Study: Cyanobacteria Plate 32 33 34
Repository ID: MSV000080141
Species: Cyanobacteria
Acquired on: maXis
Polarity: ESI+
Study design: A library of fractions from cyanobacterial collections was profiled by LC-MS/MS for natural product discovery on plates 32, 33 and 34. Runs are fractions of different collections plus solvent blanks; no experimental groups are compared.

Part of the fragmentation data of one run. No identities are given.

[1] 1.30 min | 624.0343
[624.0291,4%]
[622.0291,100%]
[558.0109,7%]
[541.0070,7%]
[540.0048,9%]
[477.9908,8%]
[475.9916,9%]
[457.9824,5%]
[394.9833,5%]
[393.9671,11%]
[373.9691,4%]
[331.9513,4%]
[311.9470,4%]
[290.9279,5%]
[289.9449,5%]
[267.9405,4%]
[254.9293,4%]
[248.9139,3%]

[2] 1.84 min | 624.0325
[622.1418,3%]
[622.0287,100%]
[558.0170,5%]
[540.0059,12%]
[477.9865,7%]
[415.9725,5%]
[393.9684,8%]
[331.9538,6%]
[289.9381,4%]
[274.9319,4%]

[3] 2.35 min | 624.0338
[622.1290,4%]
[622.0295,100%]
[540.0042,13%]
[477.9930,6%]
[475.9941,4%]
[455.9886,5%]
[415.9681,5%]
[413.9732,5%]
[393.9702,7%]
[351.9567,3%]
[248.9784,3%]

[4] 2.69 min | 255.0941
[255.0933,100%]
[221.1077,5%]
[213.0367,29%]
[201.1624,7%]
[201.0849,5%]
[186.1163,6%]
[178.9477,6%]
[173.1031,5%]
[172.0939,10%]
[170.0987,5%]
[162.0929,6%]
[152.0519,6%]
[134.9548,7%]
[123.0161,5%]

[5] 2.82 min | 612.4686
[612.4684,100%]
[580.4346,11%]
[373.2910,11%]
[372.2818,26%]
[309.2210,39%]
[277.1904,12%]
[241.1904,10%]
[208.0990,9%]
[187.1458,13%]
[170.1169,29%]
[154.1198,9%]
[138.0909,15%]
[135.0501,6%]
[115.1323,10%]
[114.1274,63%]

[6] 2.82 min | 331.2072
[331.2080,100%]
[329.2324,7%]
[329.2003,7%]
[301.1147,12%]
[297.1954,8%]
[256.1198,9%]
[254.0970,6%]
[241.0977,7%]
[197.1155,6%]
[171.0833,6%]
[165.1445,8%]
[163.0714,5%]
[148.1103,5%]
[144.0802,5%]
[136.0617,18%]
[105.0695,7%]

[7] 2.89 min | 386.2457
[386.2446,31%]
[377.7423,5%]
[370.2298,4%]
[213.1591,5%]
[205.0775,11%]
[204.0485,10%]
[189.0570,6%]
[188.0531,32%]
[186.1479,5%]
[170.1187,12%]
[156.1016,9%]
[154.1206,12%]
[152.0489,100%]
[138.0910,9%]
[135.0237,5%]
[114.1274,14%]
[101.1148,4%]
[100.1134,20%]

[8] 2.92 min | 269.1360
[269.1367,100%]
[267.1234,5%]
[210.0757,3%]
[197.1156,4%]
[170.0744,5%]
[162.0710,3%]
[156.0840,3%]
[148.1090,6%]
[139.1203,6%]
[137.0470,5%]
[136.0613,9%]
[130.0651,3%]
[105.0687,11%]

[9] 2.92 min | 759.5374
[759.5336,45%]
[757.4679,100%]
[727.5093,7%]
[726.4435,12%]
[725.4369,13%]
[545.3154,8%]
[482.2435,10%]
[450.2188,7%]
[246.1460,7%]
[206.0823,7%]
[205.0798,37%]
[189.0558,13%]
[188.0523,83%]
[186.1469,7%]
[170.1170,18%]
[154.1240,7%]
[138.0900,10%]
[114.1283,33%]

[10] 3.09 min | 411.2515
[411.2517,100%]
[409.2583,4%]
[408.7746,4%]
[408.2638,3%]
[393.2527,4%]
[377.2264,3%]
[354.1815,3%]
[327.1083,3%]
[260.1712,3%]
[206.0641,4%]
[205.0785,6%]
[188.0513,11%]
[170.1149,3%]
[154.1169,4%]
[138.0900,3%]
[115.1292,3%]
[114.1276,59%]
[100.1086,4%]

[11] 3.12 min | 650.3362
[650.3365,38%]
[447.2676,14%]
[446.2651,45%]
[401.2639,6%]
[400.2617,8%]
[393.2539,6%]
[299.1976,9%]
[286.1836,17%]
[285.1805,100%]
[280.1775,9%]
[279.1694,21%]
[257.1871,18%]
[216.0985,7%]
[214.1443,14%]
[201.1277,11%]
[200.1282,49%]
[168.1011,14%]
[134.0963,22%]

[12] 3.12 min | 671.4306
[671.4277,6%]
[469.3624,5%]
[468.3635,13%]
[467.3590,67%]
[454.3463,4%]
[453.3433,13%]
[355.2774,18%]
[354.2752,100%]
[228.1809,3%]
[227.1754,28%]
[211.1539,3%]
[210.1483,11%]
[199.1794,9%]
[128.1053,4%]
[114.1264,3%]
[101.1154,6%]
[100.1124,50%]

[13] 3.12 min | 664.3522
[664.3532,51%]
[462.2857,6%]
[461.2838,9%]
[460.2812,42%]
[366.1606,4%]
[300.1975,14%]
[299.1969,100%]
[293.1843,8%]
[272.2037,3%]
[271.2004,14%]
[216.1016,5%]
[215.1469,6%]
[214.1440,35%]
[214.1071,9%]
[186.1134,11%]
[168.1017,13%]
[158.1176,5%]

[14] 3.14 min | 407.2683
[407.2688,100%]
[405.2502,4%]
[391.7582,3%]
[391.2547,5%]
[255.2068,7%]
[237.1596,2%]
[205.0794,7%]
[189.0561,8%]
[188.0531,56%]
[186.1487,6%]
[173.0312,3%]
[171.1198,4%]
[170.1174,35%]
[155.1179,10%]
[154.1229,10%]
[138.0911,13%]
[115.1313,6%]
[114.1284,54%]

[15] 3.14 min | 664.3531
[664.3531,47%]
[462.2859,3%]
[461.2861,12%]
[460.2808,45%]
[347.1958,3%]
[300.2006,14%]
[299.1969,100%]
[293.1850,11%]
[271.2019,12%]
[216.1032,7%]
[215.1473,4%]
[214.1434,53%]
[214.1069,9%]
[186.1130,8%]
[168.1016,16%]

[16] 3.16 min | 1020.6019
[1020.6016,100%]
[892.5239,12%]
[891.5225,19%]
[731.4437,8%]
[730.4395,30%]
[659.3969,14%]
[641.3895,16%]
[632.4061,15%]
[631.4062,27%]
[560.3357,8%]
[472.2779,8%]
[353.2383,8%]
[325.2478,16%]
[291.1732,18%]
[194.1165,9%]
[134.0955,12%]
[115.1312,7%]
[114.1278,72%]

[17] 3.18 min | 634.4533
[634.4525,62%]
[433.2419,5%]
[432.2461,4%]
[401.2683,8%]
[400.2505,6%]
[394.2582,7%]
[393.2438,5%]
[370.2947,4%]
[369.2944,19%]
[368.2904,91%]
[368.1996,5%]
[242.1926,8%]
[241.1911,64%]
[188.0486,10%]
[134.0943,4%]
[114.1277,5%]
[101.1123,8%]
[100.1124,100%]

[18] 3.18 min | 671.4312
[671.4337,10%]
[467.3604,19%]
[455.3484,5%]
[454.3452,17%]
[453.3433,68%]
[355.2775,9%]
[354.2758,46%]
[341.2616,26%]
[340.2602,100%]
[333.1826,5%]
[228.1757,7%]
[227.1753,33%]
[199.1807,14%]
[196.1334,12%]
[188.0522,3%]
[142.0861,3%]
[134.0971,5%]
[100.1126,46%]

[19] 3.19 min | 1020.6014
[1020.6028,100%]
[892.5240,10%]
[891.5230,17%]
[731.4384,14%]
[730.4356,22%]
[659.4044,11%]
[641.3896,11%]
[632.4108,9%]
[631.4110,21%]
[560.3336,11%]
[518.3208,10%]
[325.2536,16%]
[315.1725,9%]
[291.1701,10%]
[256.1913,8%]
[233.1285,8%]
[194.1179,10%]
[114.1281,52%]

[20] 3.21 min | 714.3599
[714.3568,24%]
[711.3256,12%]
[710.3249,12%]
[650.3618,45%]
[649.3593,100%]
[647.3334,31%]
[646.3287,27%]
[645.3285,11%]
[423.2290,32%]
[263.1439,10%]
[262.1427,44%]
[248.1290,16%]
[234.1484,58%]
[227.1381,22%]
[209.1278,46%]
[191.1179,11%]
[165.0902,53%]
[137.0966,12%]

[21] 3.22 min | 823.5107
[823.5107,100%]
[821.4963,79%]

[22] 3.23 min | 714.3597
[714.3569,32%]
[651.3606,11%]
[650.3592,28%]
[649.3575,100%]
[647.3340,25%]
[646.3257,15%]
[423.2266,33%]
[391.2263,10%]
[291.1370,11%]
[262.1428,27%]
[248.1265,18%]
[234.1491,72%]
[227.1396,21%]
[209.1272,43%]
[191.1189,21%]
[183.1001,10%]
[165.0908,60%]
[137.0961,9%]

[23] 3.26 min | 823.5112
[823.5110,100%]
[821.4963,76%]
[749.3996,2%]
[539.3006,3%]
[538.2879,5%]
[474.2891,5%]
[328.1732,3%]
[218.1555,2%]

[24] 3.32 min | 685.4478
[468.3622,12%]
[467.3595,37%]
[355.2786,21%]
[354.2761,100%]
[227.1755,20%]
[210.1489,8%]
[199.1803,6%]
[134.0966,4%]
[101.1159,3%]
[100.1128,44%]

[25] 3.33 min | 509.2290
[509.2281,100%]
[507.2120,9%]
[489.2624,4%]
[471.2314,3%]
[446.2596,4%]
[374.2094,4%]
[323.2400,6%]
[322.2353,17%]
[266.1083,4%]
[265.1035,10%]
[227.9968,4%]
[223.1674,4%]
[210.9847,5%]
[209.9834,26%]
[188.0577,3%]
[171.1186,3%]
[168.0514,3%]
[114.1297,4%]

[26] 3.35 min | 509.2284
[509.2279,100%]
[507.2126,37%]
[506.3173,6%]
[368.7176,4%]
[367.7231,7%]
[349.2418,6%]
[322.2322,12%]
[320.2218,6%]
[266.1464,5%]
[265.1055,28%]
[229.9985,4%]
[223.1613,5%]
[209.9818,24%]
[205.0924,4%]
[193.1188,6%]
[189.0618,4%]
[135.0971,4%]
[127.0376,4%]

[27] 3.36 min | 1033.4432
[1033.4434,37%]
[1031.4443,30%]
[467.1206,10%]
[466.1150,31%]
[464.1181,35%]
[438.2429,11%]
[437.2401,11%]
[419.2311,14%]
[389.0935,11%]
[387.0925,15%]
[292.1650,18%]
[268.1297,26%]
[264.1706,19%]
[229.9990,32%]
[228.0012,30%]
[209.1291,100%]
[181.1327,71%]
[153.1388,23%]

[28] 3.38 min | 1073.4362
[1073.4399,100%]
[1071.4410,76%]
[1069.5615,6%]
[1055.4020,5%]
[1053.3641,3%]
[1043.4211,6%]
[1028.4142,4%]
[685.3661,4%]
[545.1988,5%]
[544.7075,6%]
[544.1852,4%]
[477.2596,3%]
[357.2295,4%]
[356.2334,13%]
[243.1051,4%]
[215.1163,5%]
[152.0484,15%]

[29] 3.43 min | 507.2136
[507.2123,100%]
[492.2967,5%]
[469.2149,6%]
[454.2005,3%]
[367.7295,4%]
[322.2353,6%]
[320.2171,8%]
[268.1171,5%]
[209.9846,8%]
[188.0586,5%]
[150.0888,5%]
[123.0830,3%]
[109.1071,4%]

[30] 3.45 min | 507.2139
[507.2147,100%]
[505.2003,4%]
[505.1342,3%]
[487.2624,3%]
[450.2975,3%]
[322.2314,5%]
[321.2266,3%]
[320.2195,15%]
[280.1244,3%]
[221.1479,6%]
[210.9894,3%]
[209.9823,29%]
[169.1095,3%]
[161.1312,3%]
[145.1035,3%]
[134.0963,4%]
[114.1249,4%]
[109.1023,5%]
